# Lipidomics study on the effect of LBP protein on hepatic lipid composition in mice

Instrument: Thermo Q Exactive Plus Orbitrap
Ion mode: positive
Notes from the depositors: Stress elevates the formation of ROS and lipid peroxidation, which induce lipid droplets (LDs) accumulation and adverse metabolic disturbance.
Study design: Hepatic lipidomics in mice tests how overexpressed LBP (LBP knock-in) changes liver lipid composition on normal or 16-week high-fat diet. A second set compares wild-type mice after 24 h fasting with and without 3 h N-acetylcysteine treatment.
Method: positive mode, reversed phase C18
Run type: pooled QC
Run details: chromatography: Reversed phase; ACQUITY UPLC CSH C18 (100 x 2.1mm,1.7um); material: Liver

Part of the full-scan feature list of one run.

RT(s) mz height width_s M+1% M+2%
958 1725.4062 9.9e5 4 - -
958 210.9349 8.4e5 17 - -
958 861.6973 8.2e5 8 - -
960 802.7689 6.3e6 5 62 -
960 836.7377 3.1e6 5 67 -
960 740.6790 2.4e6 6 - -
960 902.7230 2.0e6 11 - -
960 1776.4315 1.3e6 7 54 -
960 300.1456 1.0e6 26 - -
961 915.6874 3.2e6 15 63 37
961 911.7142 2.7e6 4 42 -
961 953.7490 1.8e6 8 41 -
962 927.7333 7.2e6 9 43 -
962 797.6665 3.5e6 6 47 -
962 862.7933 2.0e6 5 58 -
962 1700.4056 1.4e6 9 - -
963 857.7461 1.1e7 16 35 18
963 204.6784 3.8e6 6 - -
963 204.6844 2.6e6 7 - -
963 204.9293 2.2e6 5 - -
963 876.8043 1.9e6 6 76 -
963 230.4477 1.7e6 8 - -
963 1419.0126 1.5e6 7 92 -
963 839.6566 1.5e6 4 - -
963 521.4592 1.4e6 6 - -
963 719.8237 1.3e6 3 - -
963 295.2279 1.2e6 5 - -
963 943.7071 1.0e6 5 - -
964 888.8079 8.1e6 5 58 -
964 902.8216 6.5e6 5 63 -
964 866.7837 3.9e6 4 60 -
964 547.4748 3.9e6 10 49 -
964 862.7523 3.8e6 9 62 -
964 865.6736 2.2e6 8 - -
964 875.7837 1.9e6 10 - -
964 1001.7631 9.8e5 4 - -
964 274.2751 7.9e5 21 - -
965 978.8530 8.4e6 17 - -
965 223.6860 8.1e6 15 - -
965 918.8158 7.2e6 8 74 -
965 1445.0283 7.2e6 9 75 50
965 965.8415 7.1e6 11 - -
965 975.7472 5.4e6 6 75 -
965 223.6930 4.5e6 16 - -
965 223.9437 2.6e6 15 - -
965 1727.4253 1.4e6 6 - -
966 211.1822 1.1e7 8 18 -
966 1454.0175 7.7e6 7 67 46
966 211.4330 6.4e6 8 - -
966 211.1887 6.4e6 7 25 -
966 236.1898 4.7e6 4 - -
966 1028.8694 4.3e6 4 64 -
966 1014.8546 4.2e6 4 84 59
966 1475.9974 4.0e6 9 83 -
966 827.7158 3.6e6 8 66 -
966 236.4408 3.1e6 4 - -
966 1427.9991 2.7e6 6 74 50
966 1040.8718 2.2e6 5 - -
966 577.5211 2.1e6 11 - -
967 573.4903 9.0e6 9 41 -
967 211.4395 4.3e6 7 - -
967 627.5380 2.9e6 7 - -
968 1497.0591 6.8e6 6 106 48
968 217.9436 6.0e6 16 - -
968 891.6871 3.8e6 15 - -
968 383.3324 3.0e6 367 - -
968 1480.0287 2.7e6 4 - -
969 217.9369 1.1e7 16 - -
969 217.6930 9.0e6 16 - -
969 1304.3778 6.7e6 4 - -
969 1307.3796 4.5e6 4 - -
969 871.8415 3.9e6 4 - -
970 223.9368 5.1e6 15 - -
970 927.8208 4.1e6 13 - -
970 871.6333 2.0e6 8 - -
970 571.4748 1.6e6 12 - -
971 964.8387 1.1e7 16 - -
971 979.8555 8.0e6 5 - -
971 956.8584 7.4e6 16 - -
971 854.7354 4.6e6 14 - -
971 549.4906 3.8e6 5 - -
971 931.8361 2.4e6 8 - -
971 269.2126 1.6e6 18 - -
973 230.4480 8.7e6 7 - -
973 914.7823 3.8e6 8 - -
973 941.7040 3.8e6 11 - -
973 904.7442 3.5e6 15 - -
973 881.7507 1.9e6 8 - -
974 301.5441 8.5e6 15 - -
974 236.6939 6.6e6 8 26 -
974 1016.8703 6.5e6 8 77 -
974 1030.8849 5.4e6 8 88 -
974 236.9449 4.1e6 9 - -
974 236.7012 3.1e6 6 - -
974 236.9519 2.5e6 8 - -
974 962.8122 2.2e6 13 - -
976 806.7271 9.3e6 8 41 -
976 853.7310 7.4e6 14 - -
976 597.4913 2.5e6 9 - -
978 870.8370 9.1e6 14 - -
979 863.7147 6.1e6 4 - -
979 943.8512 3.8e6 4 - -
979 977.7614 3.6e6 6 65 -
980 929.7495 7.3e6 8 47 -
980 929.8397 4.1e6 5 - -
980 214.6868 2.1e6 4 - -
980 878.7260 1.5e6 5 - -
981 850.7028 4.5e6 4 - -
981 953.7574 4.4e6 15 - -
981 1448.0453 3.8e6 5 - -
982 937.8015 3.7e6 7 72 -
983 301.5483 1.1e7 4 - -
983 230.9442 1.0e7 6 - -
983 230.7008 1.0e7 5 - -
983 230.9516 6.0e6 6 - -
983 804.7834 5.5e6 4 - -
983 880.7506 4.8e6 7 - -
983 905.7622 4.0e6 6 - -
983 917.7031 3.9e6 7 - -
983 906.7663 3.7e6 4 - -
983 969.8643 3.0e6 7 - -
985 825.6992 7.9e6 4 - -
985 960.8037 3.8e6 9 - -
986 205.1823 9.3e6 5 - -
987 829.7307 1.0e7 5 80 -
987 903.8189 4.2e6 6 - -
990 218.9429 3.0e6 4 - -
991 928.8377 1.1e7 5 64 -
991 1753.5274 6.6e6 8 - -
991 873.2862 3.9e6 7 - -
992 899.2762 3.6e6 5 - -
993 237.4491 2.9e6 5 - -
994 230.9517 1.1e7 6 - -
994 237.1982 3.2e6 7 - -
994 237.2045 2.7e6 7 - -
995 953.7623 4.7e6 8 - -
998 215.1901 9.4e6 4 - -
998 955.7773 6.6e6 6 78 -
998 1000.8364 6.5e6 11 67 48
998 215.4410 5.4e6 4 - -
998 215.1966 5.1e6 4 - -
998 844.7441 2.5e6 6 - -
999 1034.9170 5.4e6 5 - -
999 979.8520 4.7e6 12 - -
999 1020.9012 4.4e6 4 - -
999 237.7017 4.2e6 7 - -
999 383.3326 2.4e6 6 - -
1000 231.4557 1.1e7 6 - -
1000 907.7779 9.3e6 8 65 -
1000 925.9180 9.0e6 6 - -
1000 980.8690 6.5e6 10 - -
1001 625.5227 6.7e6 8 60 -
1001 884.8473 6.7e6 4 85 -
1003 1779.5445 5.1e6 6 - -
1004 237.7084 2.4e6 7 - -
1006 551.5048 5.3e6 11 - -
1006 905.8344 4.9e6 7 - -
1006 579.5281 3.7e6 11 - -
1009 219.4474 3.8e6 5 - -
1011 872.8476 4.0e6 4 - -
1011 901.2911 5.3e6 3 - -
1012 225.4557 1.1e7 6 - -
1012 938.8195 8.3e6 10 72 -
1012 627.5389 8.3e6 4 50 -
1012 1760.5647 5.1e6 7 - -
1012 887.7924 4.8e6 5 - -
1012 957.8687 4.2e6 8 - -
1012 961.8898 5.2e6 10 - -
1014 1002.8548 4.0e6 6 - -
1014 923.7942 3.5e6 8 - -
1015 231.7090 1.0e7 6 26 -
1015 956.8585 9.9e6 9 - -
1015 215.9449 9.5e6 5 - -
1015 846.7591 9.0e6 10 63 -
1015 909.7951 7.2e6 9 84 -
1015 231.9598 7.0e6 8 - -
1015 982.8816 6.0e6 8 - -
1015 931.8371 3.7e6 8 - -
1015 1772.5761 3.3e6 5 - -
1016 896.7739 5.1e6 10 - -
1016 222.2048 4.6e6 5 - -
1016 653.5544 2.8e6 6 - -
1018 222.4489 7.7e6 5 - -
1018 999.9141 2.3e6 6 - -
1018 228.7027 1.7e6 5 - -
1019 893.7590 1.0e7 4 66 25
1019 1022.9167 6.6e6 6 78 -
1019 238.2057 6.4e6 7 - -
1019 1036.9335 6.4e6 5 78 -
1019 922.7884 5.3e6 10 - -
1019 238.4566 4.6e6 6 - -
1019 383.3324 2.4e6 5 - -
1020 1004.8690 7.9e6 5 73 -
1022 877.3375 5.7e6 7 151 -
1024 876.3448 6.3e6 6 227 -
1024 219.9508 3.8e6 6 - -
1025 212.6938 1.1e7 6 - -
1025 212.7003 6.6e6 7 - -
1025 1684.5447 6.3e6 4 - -
1025 212.9450 6.1e6 7 - -
1025 861.7838 5.6e6 8 - -
1025 907.8405 5.6e6 9 - -
1025 212.9509 4.5e6 7 - -
1025 313.2752 3.3e6 14 - -
1026 920.8694 1.1e7 7 70 -
1026 876.9624 8.1e6 7 - -
1027 301.5498 1.0e7 8 - -
1027 778.7695 1.0e7 4 71 -
1028 225.9593 1.1e7 8 - -
1028 882.7648 1.1e7 12 - -
1028 575.5064 9.4e6 4 30 -
1028 885.7928 9.1e6 6 - -
1028 601.5222 8.1e6 4 37 -
1028 903.9082 7.6e6 8 - -
1028 629.5543 6.4e6 5 - -
1028 752.7533 7.5e6 3 - -
1028 735.7265 5.6e6 4 - -
1029 884.8086 5.7e6 3 - -
1029 232.2057 1.1e7 4 - -
1029 232.4564 7.3e6 4 - -
1029 911.8144 5.1e6 6 66 -
1029 1004.8664 3.3e6 6 96 -
1029 984.8939 3.1e6 9 - -
1029 232.4635 2.9e6 5 - -
1030 940.8364 1.0e7 4 71 -
1030 900.8776 4.5e6 3 - -
1030 232.2127 4.2e6 9 - -
1030 966.8537 3.7e6 9 - -
1030 238.9613 1.9e6 6 - -
1031 914.8198 8.3e6 4 46 -
1031 901.8821 4.7e6 3 - -
1031 888.8035 4.4e6 17 70 -
1031 269.2275 3.3e6 18 - -
1031 822.7564 2.5e6 9 72 -
1031 341.3064 1.4e6 10 - -
1032 959.8059 7.0e6 9 72 -
1032 1749.5877 4.6e6 5 112 64
1032 1776.6090 3.4e6 4 - -
1032 301.5512 2.4e6 6 - -
1032 1024.9306 2.4e6 8 - -
1032 218.6948 1.3e6 6 - -
1033 1006.8834 7.5e6 9 87 -
1033 617.5548 7.0e6 4 39 -
1033 222.7090 5.0e6 6 - -
1033 229.2060 4.4e6 5 - -
1033 565.5221 4.1e6 7 - -
1033 925.8086 3.7e6 9 - -
1033 222.9598 3.0e6 5 - -
1033 1724.5765 2.9e6 5 - -
1033 229.4571 2.7e6 5 - -
1033 238.7101 2.6e6 7 - -
1033 869.7622 9.0e6 5 69 -
1033 921.7939 6.9e6 6 - -
1033 949.9026 6.0e6 5 - -
1033 216.1986 6.0e6 5 - -
1033 1739.5947 4.4e6 4 - -
1033 216.4494 3.5e6 5 - -
1033 936.8881 3.4e6 7 - -
1033 911.7518 2.9e6 4 - -
1033 1769.5617 1.8e6 5 - -
1033 1742.5435 1.7e6 4 - -
1034 898.7880 9.5e6 10 - -
1034 922.7929 7.9e6 8 53 -
1034 910.8246 3.8e6 4 - -
1034 985.8230 3.0e6 6 - -
1034 383.3328 2.6e6 9 - -
1034 563.5429 2.0e6 5 - -
1034 950.8223 1.9e6 6 - -
1034 970.8768 1.8e6 6 - -
1034 1009.9010 1.4e6 4 - -
1036 846.7573 6.9e6 11 - -
1036 924.8053 6.1e6 11 - -
1036 968.8661 4.2e6 5 - -
1036 879.7436 2.4e6 6 - -
1037 870.8680 1.1e7 5 72 -
1039 232.7167 1.1e7 5 - -
1039 232.9674 6.8e6 4 - -
1039 226.9583 2.6e6 4 - -
1041 219.9593 1.0e7 4 - -
1041 301.5402 8.0e6 9 - -
1042 1791.6424 6.3e6 7 111 64
1042 301.5507 5.4e6 5 - -
1042 937.9018 2.7e6 3 - -
1043 883.7757 1.1e7 8 69 -
1043 911.7969 4.9e6 9 - -
1043 806.7996 4.6e6 8 - -
1043 938.8580 3.8e6 8 - -
1044 763.7571 1.1e7 4 69 -
1044 857.7589 1.7e6 4 - -
1045 980.8680 8.1e6 5 - -
1045 1008.8995 7.0e6 9 - -
1045 912.8418 6.4e6 10 76 -
1045 1006.8851 4.6e6 4 - -
1045 961.8231 4.5e6 4 68 -
1045 887.8295 4.1e6 3 - -
1045 896.7735 3.2e6 23 - -
1045 942.8511 2.8e6 4 73 -
1045 822.7579 1.8e6 34 - -
1045 219.4491 1.3e6 13 - -
1045 804.7838 1.2e6 4 - -
1046 881.7604 8.1e6 8 - -
1046 922.7900 3.0e6 14 - -
1046 847.7616 3.0e6 25 - -
1046 916.8336 2.5e6 4 57 -
1046 219.1981 2.2e6 15 - -
1046 987.8398 2.0e6 6 61 -
1046 229.9606 1.9e6 4 - -
1046 1034.9146 1.4e6 7 77 -
1046 218.6945 1.0e6 15 - -
1046 940.7838 9.8e5 4 - -
1046 820.7416 8.5e5 7 - -
1046 236.2141 8.3e5 4 - -
1046 844.7423 7.6e5 8 - -
1047 970.8832 5.2e6 7 84 -
1047 949.8224 3.4e6 6 83 39
1047 229.7096 2.9e6 4 - -
1047 855.7443 1.6e6 7 63 -
1047 876.9035 1.4e6 6 - -
1047 591.5380 1.4e6 4 - -
1047 1126.9994 1.4e6 4 89 -
1047 908.7791 1.2e6 6 - -
1047 251.2018 7.1e5 7 - -
1047 997.9001 7.1e5 6 - -
1047 826.7799 6.5e5 6 - -
1047 994.8856 6.0e5 5 - -
1047 612.1872 4.5e5 6 - -
1048 897.7904 9.6e6 5 - -
1048 589.5587 3.8e6 5 45 -
1048 927.8225 3.5e6 13 - -
1048 619.5696 3.1e6 5 35 -
1048 223.2058 2.0e6 5 - -
1048 593.5535 1.7e6 4 - -
1048 223.4567 1.3e6 4 - -
1048 871.7640 1.3e6 16 - -
1048 1169.0111 9.6e5 4 - -
1048 279.0946 8.9e5 7 - -
1048 953.8404 8.8e5 5 - -
1048 939.7808 7.4e5 4 - -
1048 664.4613 4.7e5 6 - -
1048 771.6150 4.6e5 4 - -
1049 537.5266 6.7e6 4 40 -
1049 810.7944 5.8e6 4 66 -
1049 882.7637 4.6e6 7 - -
1049 1009.9031 4.4e6 9 - -
1049 867.7811 3.6e6 5 74 -
1049 841.7657 2.9e6 4 - -
1049 591.5737 2.9e6 4 40 -
1049 880.7528 2.2e6 6 - -
1049 845.7991 1.7e6 5 58 -
1049 1082.9547 1.3e6 5 - -
1049 853.7301 1.1e6 6 - -
1049 871.8172 9.5e5 4 65 -
1049 611.1886 6.0e5 5 - -
1049 277.2177 5.3e5 6 - -
1050 916.9106 4.7e6 4 64 -
1050 565.5581 4.7e6 4 43 -
1050 965.8808 1.8e6 4 - -
1050 384.3359 1.1e6 199 - -
1050 229.1448 4.4e5 5 - -
1051 914.8574 6.7e6 10 74 -
1051 1129.0170 2.4e6 9 74 47
1052 1028.9628 7.4e6 5 83 -
1052 1042.9796 7.1e6 4 79 28
1052 659.6018 6.6e6 5 54 -
1052 239.7173 4.4e6 4 26 -
1052 239.9682 3.0e6 5 - -
1052 953.7954 2.3e6 5 - -
1052 1103.0015 1.9e6 4 71 -
1052 989.8506 6.5e5 6 - -
1053 933.7598 6.3e6 4 - -
1053 940.8738 4.6e6 11 79 -
1053 631.5695 3.2e6 7 49 -
1054 226.9604 1.1e7 6 - -
1054 226.7167 1.1e7 5 - -
1054 607.5694 1.0e7 6 42 -
1054 233.2209 9.3e6 5 - -
1054 605.5534 7.3e6 5 60 -
1054 226.9674 6.6e6 5 - -
1054 233.4715 6.4e6 5 - -
1054 301.5439 5.0e6 8 - -
1054 1155.0320 1.7e6 10 71 -
1054 339.2908 1.0e6 104 - -
1055 964.9282 4.8e6 5 58 -
1055 950.9122 4.4e6 5 - -
1055 907.7765 3.4e6 22 - -
1055 927.7803 1.9e6 6 - -
1055 220.2062 1.7e6 5 - -
1055 888.8033 1.2e6 21 - -
1057 885.7920 3.0e6 7 78 -
1057 966.8894 2.1e6 11 - -
1057 921.7792 8.6e5 14 - -
1058 1010.9130 3.1e6 22 75 -
1058 808.8133 2.5e6 5 - -
1058 612.5597 1.5e6 168 - -
1058 1036.9266 1.2e6 13 - -
1059 881.7604 1.1e7 9 60 -
1059 972.8995 9.0e6 7 80 -
1059 832.8153 5.5e6 4 64 23
1059 879.7450 5.2e6 9 64 -
1059 951.8387 4.0e6 4 77 33
